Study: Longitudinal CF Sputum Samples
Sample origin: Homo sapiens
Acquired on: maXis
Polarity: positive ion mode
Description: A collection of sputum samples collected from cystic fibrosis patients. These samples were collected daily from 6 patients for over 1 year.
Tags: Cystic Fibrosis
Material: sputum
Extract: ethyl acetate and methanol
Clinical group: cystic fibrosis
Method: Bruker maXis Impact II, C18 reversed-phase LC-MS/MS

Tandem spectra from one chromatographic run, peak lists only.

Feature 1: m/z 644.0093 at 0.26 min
above 60% of base peak | 644.0107
below 5% | 80.9487,206.9267,237.0345,362.8716,375.9940,399.1797,412.9688,424.9637,453.8455,454.5161,504.0695,510.8403,510.9259,519.7219,535.7965,539.8901,548.9225,550.8326,568.7150,582.7761,599.3536,599.8465,606.2126,606.7100,609.3201,610.9370,631.7814

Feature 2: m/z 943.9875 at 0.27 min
above 60% of base peak | 943.9859
5-25% | 139.0475,350.9903,384.7966,426.9288,430.1592,505.8736,570.7076,572.6315,579.8013,614.7606,626.7679,666.6947,668.9850,719.7429,735.7605,759.5914,773.1809,784.4172,793.6253,804.8203,809.5875,828.7049,842.6678,847.6201,864.0903,872.6286,899.1068

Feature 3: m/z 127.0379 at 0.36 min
above 60% of base peak | 127.0366
25-60% | 84.9595,109.0294
5-25% | 81.0344,85.0308,102.9696,106.0035,108.0760,109.0094,110.0301,120.9832
below 5% | 99.0384,104.0179,104.9978,109.0943

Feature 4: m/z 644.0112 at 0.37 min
above 60% of base peak | 644.0143
5-25% | 147.0043,237.1734,338.9078,365.8387,384.8306,395.8146,438.9054,465.0070,472.6733,479.7316,494.7505,504.8871,546.9273,562.8529,567.6674,578.0435,594.1193,601.9489,638.5870
below 5% | 149.0531,528.8530

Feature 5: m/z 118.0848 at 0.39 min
above 60% of base peak | 118.0849
5-25% | 75.0538,76.0393,85.0442

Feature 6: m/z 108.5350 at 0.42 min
above 60% of base peak | 87.0012
25-60% | 95.0111,96.0002
5-25% | 81.0333,85.9978,87.0983,105.0109,106.0055,106.0288

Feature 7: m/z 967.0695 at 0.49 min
above 60% of base peak | 922.0103
5-25% | 370.9135,677.9858,764.5257,921.9457,922.9400,923.0195
below 5% | 209.0515,350.9705,378.8692,408.0736,453.9495,513.4066,516.7582,547.6746,588.5295,677.5924,679.7049,722.6061,728.6674,735.8712,738.6360,789.9963,865.6412,923.9883,925.0169,927.5243

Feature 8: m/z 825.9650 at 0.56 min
above 60% of base peak | 825.9689
5-25% | 167.0358,247.8720,260.8931,265.9452,266.8913,337.8401,337.8968,468.8798,469.9220,504.8015,517.8505,539.9255,560.9657,582.9313,583.9095,617.9551,622.0453,623.0383,644.0026,713.9944,757.0991,785.5384,802.5160,824.0340
below 5% | 245.8876,371.9591,617.2765

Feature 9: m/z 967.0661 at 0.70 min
above 60% of base peak | 922.0080
25-60% | 923.0080
5-25% | 321.9276,436.9397,453.9538,556.4115,568.0084,677.9517,832.9378,865.5929
below 5% | 247.9329,333.8245,347.9601,435.7180,468.8000,474.7402,506.6601,641.8361,651.7276,693.4651,714.4173,745.6981,765.5280,770.0002,827.5585,849.5192,856.8358,921.7821

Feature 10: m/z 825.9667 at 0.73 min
above 60% of base peak | 825.9586
5-25% | 203.0502,246.9025,247.9252,268.1700,315.9077,329.9520,432.9118,467.9117,469.8897,469.9168,512.0934,581.9561,582.9244,594.9017,600.9760,624.0295,644.0181,689.9753,694.9908,696.6682,722.6648,780.5333,790.0146,819.8936,821.9849,822.0407
below 5% | 471.9073

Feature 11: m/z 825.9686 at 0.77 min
above 60% of base peak | 825.9665
5-25% | 265.9386,323.1669,395.9815,417.9321,469.9164,470.3757,539.0172,581.9276,596.8448,670.7119,693.9362,736.0280
below 5% | 205.0791,259.9106,263.9067,403.9564,416.9571,430.9098,457.9793,501.7414,515.8762,601.0074,608.6788,622.0222,665.9146,821.9830,824.0276

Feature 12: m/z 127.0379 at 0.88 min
above 60% of base peak | 127.0368
25-60% | 109.0265
5-25% | 84.9586,88.0252,102.9688,115.0337
below 5% | 108.0443,117.8671

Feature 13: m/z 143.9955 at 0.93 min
above 60% of base peak | 127.0352,143.9974
25-60% | 84.9592
5-25% | 78.9952,95.0478,97.0167,97.9929,99.0439,114.9516,115.9993,125.0587,125.0771,130.0197,132.9759,138.9905

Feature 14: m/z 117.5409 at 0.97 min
above 60% of base peak | 75.0521,97.0255,99.0471,104.0172,105.0154,114.0228,116.0027
25-60% | 77.0050

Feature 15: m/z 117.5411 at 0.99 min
above 60% of base peak | 106.0338
25-60% | 76.0298,76.0389,79.0151,94.0352,96.0081,97.0295,99.0437

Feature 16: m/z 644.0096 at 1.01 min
above 60% of base peak | 644.0081
5-25% | 157.1504,233.0755,281.9525,352.8040,386.7723,396.9163,402.9992,424.3652,439.7763,460.0021,486.7959,498.0066,539.7431,601.9923,625.7100
below 5% | 426.8141,462.8678,482.7357,579.8612

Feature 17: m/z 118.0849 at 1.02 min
above 60% of base peak | 118.0855
5-25% | 75.0569,97.0280,99.0407,101.0642,102.0529,106.0020

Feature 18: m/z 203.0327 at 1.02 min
above 60% of base peak | 162.0073
25-60% | 84.9599,143.9905,180.0186
5-25% | 102.9491,110.0676,113.0690,116.9820,117.0520,124.0350,130.0656,132.9792,144.0298,149.9843,157.0484,158.9577,161.0744,167.1124,175.1084,185.0285,201.2332,203.0333

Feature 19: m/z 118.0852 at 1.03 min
above 60% of base peak | 118.0835
5-25% | 75.0553,97.0284,100.0448
below 5% | 76.9259,98.1043

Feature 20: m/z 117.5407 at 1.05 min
above 60% of base peak | 106.0348
25-60% | 99.0471,102.0543,113.9853

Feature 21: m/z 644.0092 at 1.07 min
above 60% of base peak | 644.0103
5-25% | 213.1362,286.9384,308.9098,336.9410,356.1320,364.9682,376.9875,390.9584,403.7601,411.8250,447.8380,452.7731,453.7997,464.8206,506.8023,518.8127,540.9672,555.7928,559.6772,570.8999,578.7877,616.6990
below 5% | 410.8383

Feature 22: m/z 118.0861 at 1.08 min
above 60% of base peak | 118.0859
5-25% | 75.0520,97.0278,99.0431,106.0327
below 5% | 89.0573

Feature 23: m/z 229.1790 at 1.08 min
above 60% of base peak | 173.1041,173.1223
25-60% | 84.9580,91.0532,109.0890,113.9632,115.0540,121.1120,129.0187,155.1067,169.9388,171.0588,173.0215,174.1184,181.9508,186.9631,187.9547,187.9884,204.0644,207.9378,211.0203,214.0905,219.0118
5-25% | 160.1191,204.9673,227.2745,229.1791

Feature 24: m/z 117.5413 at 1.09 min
above 60% of base peak | 101.9814,106.0314
25-60% | 76.0365,96.0085,99.0448,103.0289

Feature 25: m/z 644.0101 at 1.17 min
above 60% of base peak | 644.0015
5-25% | 154.0833,169.0404,204.7613,211.0267,293.8521,308.9141,325.0352,328.9660,357.9612,412.8406,439.1414,454.8666,481.9444,493.8935,512.9755,533.7458,556.9106,577.9077

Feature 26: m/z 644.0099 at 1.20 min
above 60% of base peak | 644.0163
5-25% | 136.0651,244.0998,269.0193,322.8498,323.9365,368.7922,424.9348,442.0710,442.9480,465.9272,476.3568,497.7771,527.7659,541.8864,548.9218,549.7634,567.8777,587.9310,601.0188,623.7324,642.1942
below 5% | 576.6858

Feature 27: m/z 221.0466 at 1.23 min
above 60% of base peak | 186.0913
25-60% | 185.0839,186.0683
5-25% | 101.0226,108.0432,121.0718,127.0353,129.0876,148.1115,150.9937,159.1318,165.0565,177.0529,178.1073,182.9782,185.1229,197.0040,198.0046,202.0017,204.0924,215.0244

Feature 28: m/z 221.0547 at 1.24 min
above 60% of base peak | 186.0872
25-60% | 115.9786,161.1007,185.0775,209.0685
5-25% | 134.9924,144.0011,145.0462,161.0531,162.0487,175.1009,177.0502,179.1048,180.0201,191.1259,192.0318,199.9944,203.1076,214.9763

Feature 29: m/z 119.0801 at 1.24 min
above 60% of base peak | 97.0284,106.0319
25-60% | 78.9818,96.0101,119.0831
5-25% | 113.9612,113.9862

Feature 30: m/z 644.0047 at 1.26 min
above 60% of base peak | 644.0112
5-25% | 110.9462,136.0562,262.8967,338.8354,341.1770,363.0033,385.9128,390.0255,413.2249,424.9882,428.0164,464.9349,468.9233,510.0969,519.2324,523.8579,529.7350,533.1506,575.7467,603.0392
below 5% | 361.8093

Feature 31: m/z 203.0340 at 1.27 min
above 60% of base peak | 162.0055
25-60% | 180.0144
5-25% | 84.9598,87.0440,115.9994,126.9619,129.9949,143.1023,143.9907,146.0019,152.0213,161.9765,163.0351,163.0639,164.9642,167.1102,168.9798,179.9771,182.0286,184.9701,187.1113,194.0318,203.0323

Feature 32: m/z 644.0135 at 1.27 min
above 60% of base peak | 644.0113
5-25% | 251.1654,331.1125,366.9170,409.9402,413.2527,419.0864,500.0630,506.7450,513.1633,521.8591,528.7028,536.7516,539.8720,553.2929,562.7310,568.7901,576.7654,577.3268,579.8764,598.8228,617.9806
below 5% | 310.9904,542.9767,567.9555

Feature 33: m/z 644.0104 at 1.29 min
above 60% of base peak | 644.0089
5-25% | 94.0046,136.0526,149.0154,224.9372,253.1398,261.7848,268.0478,281.9413,290.9678,337.1059,350.9355,364.9426,385.8307,468.0251,479.9625,502.9845,530.2356,542.9327,543.9026,547.1112,552.0193
below 5% | 316.9749,430.7481,526.7418,547.8846

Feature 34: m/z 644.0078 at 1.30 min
above 60% of base peak | 644.0167
5-25% | 118.0885,250.2183,279.1916,281.1696,303.9176,320.8997,323.8634,347.9410,348.7627,397.8861,425.8459,445.9472,449.7985,467.9551,498.4996,510.9594,537.0670,539.5152,558.0234,567.9708,570.1600,581.0878,585.2095,599.9310,600.4954,602.0254,622.0459

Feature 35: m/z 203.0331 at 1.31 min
above 60% of base peak | 162.0067
25-60% | 180.0192
5-25% | 82.0189,99.0336,127.0376,128.0185,143.9946,144.1025,149.9098,161.0965,161.9789,167.1054,177.1255,178.9599,179.9566,184.0030,186.0556,187.0843,194.9725

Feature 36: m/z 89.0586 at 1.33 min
above 60% of base peak | 89.0572
5-25% | 85.5184

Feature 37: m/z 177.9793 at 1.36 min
above 60% of base peak | 89.0569
5-25% | 82.0245,98.9753,115.9752,118.0669,119.0341,135.9343,136.0753,141.0312,145.0446,146.0241,158.9978,159.9693,161.0477,163.0198,163.0558,167.9944,173.0178
below 5% | 160.9887

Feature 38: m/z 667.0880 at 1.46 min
above 60% of base peak | 622.0300
5-25% | 539.9996,623.0258
below 5% | 204.9751,243.9402,269.9401,287.9447,331.9514,558.0217

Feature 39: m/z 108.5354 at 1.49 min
above 60% of base peak | 97.0275,106.0326
5-25% | 81.0359,86.9958,96.0070,103.9608,107.0195

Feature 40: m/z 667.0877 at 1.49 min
above 60% of base peak | 622.0281
5-25% | 477.9901,540.0006,621.9589,623.0391
below 5% | 245.9317,287.9502,393.9695,414.7877,457.9837,475.9914,558.0224,594.1467,609.6932

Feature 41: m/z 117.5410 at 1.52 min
above 60% of base peak | 75.0530,97.0300
25-60% | 92.0483,102.0523
5-25% | 99.0419

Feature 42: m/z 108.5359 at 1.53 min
above 60% of base peak | 106.0326
5-25% | 76.0089,81.0295,87.0025,88.0167,97.0300,104.0236

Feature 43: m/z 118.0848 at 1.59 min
above 60% of base peak | 118.0843
5-25% | 75.0564,98.9740,99.0435,106.0343,113.9569
below 5% | 114.9632

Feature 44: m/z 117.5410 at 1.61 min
above 60% of base peak | 75.0591,76.9283,93.9484,99.0430,105.0031,115.0095
25-60% | 103.9525,106.0316

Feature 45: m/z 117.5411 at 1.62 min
above 60% of base peak | 75.0532,106.0350
25-60% | 88.0241,97.0304
5-25% | 82.0157

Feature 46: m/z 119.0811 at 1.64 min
above 60% of base peak | 97.0315
25-60% | 88.0272,96.0059,105.0115,106.0143,114.9680,115.0391,116.0190
5-25% | 76.0401,111.9660,113.9826

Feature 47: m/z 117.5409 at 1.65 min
above 60% of base peak | 106.0337
25-60% | 75.0524,97.0230,114.0064
5-25% | 94.0407

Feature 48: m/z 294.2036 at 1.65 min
above 60% of base peak | 221.1166,277.1827
25-60% | 203.1033
5-25% | 89.0577,97.9933,135.0814,135.1142,137.0637,144.0943,161.0961,165.0512,166.0510,179.0984,218.0475,222.1181,228.9260,231.9717,237.0543,237.8829,239.1405,255.0277,264.1718,265.1797,274.2199,275.2585,278.1809,279.1798,294.2071

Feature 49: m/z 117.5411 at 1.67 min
above 60% of base peak | 75.0539,99.0436,106.0336
25-60% | 93.9462,116.0160

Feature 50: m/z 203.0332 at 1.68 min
above 60% of base peak | 162.0080,180.0166
25-60% | 143.9965
5-25% | 81.0345,82.9413,84.9593,102.9804,114.9718,127.0365,144.9233,145.9237,152.0198,160.9515,161.0954,161.9306,161.9803,163.0384,178.9650,179.9648,181.9619,185.0213,203.0301
below 5% | 115.9879,128.0591,159.9659

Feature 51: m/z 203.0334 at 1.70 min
above 60% of base peak | 180.0188
25-60% | 84.9615,162.0047
5-25% | 82.0263,98.9864,102.9534,102.9696,115.9998,118.9410,138.9933,143.9950,146.0745,148.9728,152.0188,162.9963,164.9216,173.9699,179.0038,179.9853,181.0165,184.0730,185.0830,187.0193,194.9521,194.9817
